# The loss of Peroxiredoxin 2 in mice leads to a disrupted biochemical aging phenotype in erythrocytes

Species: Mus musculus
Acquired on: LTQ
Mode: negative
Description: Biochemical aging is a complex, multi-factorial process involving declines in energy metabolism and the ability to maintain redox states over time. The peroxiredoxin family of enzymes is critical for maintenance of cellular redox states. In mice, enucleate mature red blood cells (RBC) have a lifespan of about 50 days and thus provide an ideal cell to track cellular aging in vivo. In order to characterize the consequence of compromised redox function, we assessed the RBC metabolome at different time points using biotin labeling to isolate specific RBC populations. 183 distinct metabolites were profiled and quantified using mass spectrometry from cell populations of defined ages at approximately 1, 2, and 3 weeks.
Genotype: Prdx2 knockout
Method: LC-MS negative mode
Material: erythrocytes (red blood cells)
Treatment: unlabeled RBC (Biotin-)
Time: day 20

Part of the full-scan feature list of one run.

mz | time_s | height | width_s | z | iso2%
390.1 | 108 | 1.6e3 | 2 | - | -
518.7 | 108 | 1.3e3 | 2 | - | -
326.4 | 108 | 1.2e3 | 3 | - | -
497.9 | 109 | 4.5e3 | 2 | 1 | 13
292.0 | 109 | 1.4e3 | 2 | - | -
341.2 | 110 | 2.5e3 | 2 | 1 | -
193.1 | 111 | 5.9e3 | 2 | - | -
515.0 | 111 | 1.2e3 | 2 | - | -
188.1 | 112 | 1.3e3 | 16 | - | -
443.1 | 113 | 2.1e3 | 4 | - | -
272.1 | 113 | 1.6e3 | 3 | - | -
242.1 | 113 | 1.2e3 | 3 | - | -
217.9 | 113 | 1.4e4 | 2 | - | -
205.0 | 113 | 2.3e3 | 3 | - | -
239.2 | 113 | 1.9e3 | 3 | - | -
230.1 | 113 | 1.9e3 | 3 | - | -
268.0 | 113 | 1.8e3 | 3 | - | -
231.3 | 113 | 1.4e3 | 5 | - | -
359.2 | 113 | 1.3e3 | 2 | - | -
562.2 | 113 | 1.2e3 | 2 | - | -
285.3 | 113 | 1.1e3 | 3 | - | -
344.9 | 114 | 1.2e4 | 2 | 1 | 3
233.2 | 114 | 4.7e3 | 2 | - | -
367.3 | 114 | 4.6e3 | 2 | 1 | -
170.3 | 114 | 4.5e3 | 3 | - | -
232.3 | 114 | 4.2e3 | 2 | - | -
208.1 | 114 | 2.3e3 | 2 | - | -
383.2 | 114 | 1.4e3 | 3 | - | -
204.2 | 114 | 1.1e3 | 12 | - | -
299.2 | 114 | 1.1e3 | 21 | - | -
316.6 | 114 | 1.6e3 | 11 | - | -
450.9 | 114 | 1.2e3 | 4 | - | -
578.1 | 114 | 1.1e3 | 3 | - | -
210.0 | 115 | 1.7e3 | 3 | - | -
246.2 | 115 | 2.1e3 | 10 | - | -
164.1 | 115 | 7.2e3 | 2 | - | -
434.2 | 115 | 2.0e3 | 3 | - | -
518.8 | 115 | 1.3e3 | 2 | - | -
481.0 | 115 | 1.0e3 | 4 | - | -
377.2 | 116 | 2.1e3 | 2 | - | -
392.3 | 116 | 1.3e3 | 3 | - | -
206.2 | 116 | 1.1e3 | 5 | - | -
295.2 | 116 | 2.2e3 | 2 | - | -
345.2 | 116 | 2.1e3 | 2 | 1 | -
443.0 | 117 | 3.8e3 | 5 | 1 | -
223.2 | 117 | 3.1e3 | 3 | - | -
222.3 | 117 | 1.8e3 | 8 | - | -
245.0 | 117 | 1.6e3 | 4 | - | -
221.1 | 117 | 1.5e3 | 3 | - | -
220.3 | 117 | 1.4e3 | 3 | - | -
604.3 | 117 | 1.0e3 | 3 | - | -
266.2 | 118 | 1.2e3 | 5 | - | -
178.2 | 119 | 3.5e3 | 2 | - | -
636.3 | 119 | 1.5e3 | 2 | 1 | -
246.9 | 120 | 1.6e3 | 6 | - | -
250.3 | 120 | 1.4e3 | 11 | - | -
196.0 | 121 | 1.9e3 | 2 | - | -
328.6 | 121 | 1.2e3 | 7 | - | -
222.1 | 121 | 1.4e3 | 3 | - | -
372.7 | 121 | 1.1e3 | 4 | - | -
160.3 | 122 | 2.3e3 | 2 | - | -
466.2 | 123 | 1.0e3 | 2 | - | -
250.9 | 123 | 1.1e3 | 3 | - | -
328.9 | 123 | 1.1e3 | 6 | - | -
282.5 | 124 | 1.9e3 | 4 | - | -
231.1 | 124 | 1.6e3 | 6 | - | -
259.0 | 124 | 1.3e3 | 9 | - | -
228.9 | 124 | 4.0e3 | 11 | - | -
465.1 | 125 | 2.5e3 | 2 | - | -
252.7 | 125 | 1.1e3 | 3 | - | -
487.1 | 125 | 1.0e3 | 3 | 1 | -
138.1 | 125 | 5.9e3 | 3 | - | -
246.9 | 125 | 1.5e3 | 7 | - | -
471.1 | 125 | 1.1e3 | 2 | - | -
328.3 | 126 | 1.3e3 | 5 | - | -
373.3 | 126 | 1.0e3 | 5 | - | -
245.1 | 126 | 1.1e3 | 5 | - | -
221.9 | 127 | 4.4e3 | 3 | - | -
758.2 | 127 | 1.4e3 | 2 | 1 | -
285.2 | 127 | 1.1e3 | 5 | - | -
206.2 | 127 | 1.1e3 | 6 | - | -
236.3 | 127 | 1.1e3 | 7 | - | -
229.9 | 128 | 2.0e3 | 4 | - | -
156.3 | 128 | 1.9e3 | 12 | - | -
265.1 | 128 | 1.3e3 | 8 | - | -
455.3 | 128 | 1.6e3 | 3 | - | -
224.1 | 128 | 1.6e3 | 4 | - | -
269.2 | 129 | 6.9e3 | 3 | - | -
225.1 | 129 | 2.8e3 | 3 | - | -
939.7 | 129 | 2.7e3 | 2 | - | -
477.9 | 129 | 2.2e3 | 2 | - | -
834.6 | 129 | 1.7e3 | 2 | - | -
648.5 | 129 | 1.4e3 | 4 | 1 | -
235.3 | 129 | 1.2e3 | 5 | - | -
395.2 | 129 | 1.0e3 | 3 | - | -
253.2 | 129 | 1.4e4 | 3 | - | -
439.2 | 129 | 7.8e3 | 4 | 1 | -
292.0 | 129 | 4.6e3 | 4 | 1 | -
835.3 | 129 | 4.2e3 | 2 | 1 | -
120.4 | 129 | 3.3e3 | 3 | - | -
244.1 | 129 | 2.4e3 | 2 | - | -
246.0 | 129 | 2.3e3 | 6 | - | -
226.0 | 129 | 2.2e3 | 3 | - | -
270.9 | 129 | 1.9e3 | 2 | - | -
268.1 | 129 | 1.7e3 | 3 | - | -
478.7 | 129 | 1.3e3 | 3 | - | -
476.2 | 129 | 1.2e3 | 4 | - | -
266.4 | 129 | 1.1e3 | 5 | - | -
216.2 | 129 | 1.1e3 | 15 | - | -
275.0 | 129 | 1.0e3 | 4 | - | -
339.2 | 130 | 2.7e3 | 2 | - | -
246.4 | 130 | 2.5e3 | 5 | - | -
438.3 | 130 | 1.6e3 | 3 | - | -
307.9 | 130 | 1.2e3 | 3 | - | -
647.7 | 130 | 1.9e3 | 3 | - | -
291.2 | 130 | 1.3e3 | 7 | - | -
203.2 | 130 | 4.0e3 | 2 | - | -
204.2 | 130 | 1.5e3 | 5 | - | -
316.4 | 131 | 1.2e3 | 4 | - | -
270.2 | 132 | 1.0e3 | 4 | - | -
244.7 | 133 | 3.8e3 | 3 | - | -
261.0 | 133 | 2.8e3 | 3 | - | -
246.4 | 133 | 1.5e3 | 3 | - | -
329.0 | 133 | 1.4e3 | 4 | - | -
344.4 | 133 | 1.1e3 | 2 | - | -
179.1 | 134 | 6.4e3 | 3 | - | -
215.2 | 134 | 3.0e3 | 3 | - | -
417.3 | 134 | 2.7e3 | 2 | - | -
381.2 | 134 | 1.7e3 | 2 | - | -
196.1 | 134 | 1.2e3 | 19 | - | -
192.1 | 134 | 6.4e3 | 2 | - | -
784.1 | 135 | 4.3e3 | 2 | 1 | 14
806.2 | 135 | 1.1e3 | 2 | 1 | -
312.4 | 135 | 1.1e3 | 11 | - | -
191.1 | 136 | 2.7e3 | 2 | - | -
372.8 | 136 | 1.1e3 | 4 | - | -
282.4 | 138 | 1.2e3 | 4 | - | -
417.3 | 138 | 2.7e3 | 2 | - | -
266.4 | 139 | 1.3e3 | 12 | - | -
258.4 | 140 | 1.5e3 | 4 | - | -
391.1 | 140 | 3.7e3 | 2 | 1 | -
273.0 | 141 | 1.2e3 | 2 | - | -
140.2 | 141 | 1.1e3 | 14 | - | -
120.4 | 141 | 5.1e3 | 5 | - | -
246.1 | 141 | 1.6e3 | 21 | - | -
383.3 | 142 | 3.6e3 | 2 | 1 | -
190.3 | 142 | 2.3e3 | 41 | - | -
197.1 | 142 | 1.7e3 | 25 | - | -
247.0 | 142 | 1.3e3 | 9 | - | -
328.5 | 143 | 1.4e3 | 8 | - | -
313.3 | 143 | 1.2e3 | 2 | - | -
476.1 | 143 | 1.0e3 | 3 | - | -
156.3 | 143 | 1.9e3 | 7 | - | -
373.4 | 146 | 1.2e3 | 6 | - | -
311.1 | 146 | 7.1e3 | 4 | - | -
312.2 | 146 | 3.5e3 | 4 | - | -
313.1 | 146 | 1.8e3 | 4 | - | -
476.2 | 146 | 1.2e3 | 2 | - | -
206.1 | 147 | 2.0e3 | 4 | - | -
210.1 | 147 | 1.6e3 | 2 | - | -
244.3 | 147 | 1.3e3 | 4 | - | -
267.0 | 147 | 1.3e3 | 10 | - | -
238.1 | 147 | 3.2e3 | 2 | - | -
246.8 | 147 | 1.7e3 | 6 | - | -
274.1 | 147 | 1.0e3 | 5 | - | -
417.3 | 148 | 2.4e3 | 3 | - | -
350.6 | 148 | 1.5e3 | 3 | - | -
418.4 | 148 | 1.2e3 | 3 | - | -
328.3 | 149 | 1.2e3 | 2 | - | -
202.3 | 149 | 1.2e3 | 5 | - | -
320.7 | 149 | 1.5e3 | 6 | - | -
315.8 | 149 | 1.3e3 | 4 | - | -
244.2 | 149 | 1.2e3 | 6 | - | -
358.2 | 149 | 1.1e3 | 2 | - | -
126.2 | 150 | 9.8e3 | 2 | - | -
272.1 | 150 | 2.4e3 | 2 | - | -
250.4 | 151 | 2.2e3 | 5 | - | -
237.1 | 151 | 1.5e3 | 6 | - | -
427.3 | 152 | 3.2e3 | 2 | 1 | 13
148.2 | 153 | 3.1e3 | 4 | - | -
316.5 | 153 | 1.5e3 | 9 | - | -
222.2 | 153 | 1.0e3 | 11 | - | -
202.1 | 153 | 1.1e3 | 3 | - | -
266.9 | 154 | 1.3e3 | 8 | - | -
160.2 | 154 | 1.8e3 | 19 | - | -
333.7 | 155 | 1.7e3 | 3 | - | -
398.8 | 155 | 1.0e3 | 3 | 1 | -
357.1 | 156 | 1.6e3 | 3 | - | -
334.6 | 157 | 2.2e3 | 17 | - | -
372.9 | 157 | 1.3e3 | 17 | - | -
170.2 | 158 | 2.3e3 | 5 | - | -
252.4 | 158 | 1.4e3 | 6 | - | -
240.1 | 158 | 1.4e3 | 3 | - | -
356.6 | 158 | 1.3e3 | 11 | - | -
218.2 | 158 | 1.1e3 | 3 | - | -
389.1 | 158 | 4.4e3 | 2 | 1 | -
120.4 | 158 | 3.1e3 | 5 | - | -
266.6 | 158 | 1.1e3 | 3 | - | -
329.5 | 158 | 1.1e3 | 6 | - | -
194.2 | 159 | 2.5e3 | 3 | - | -
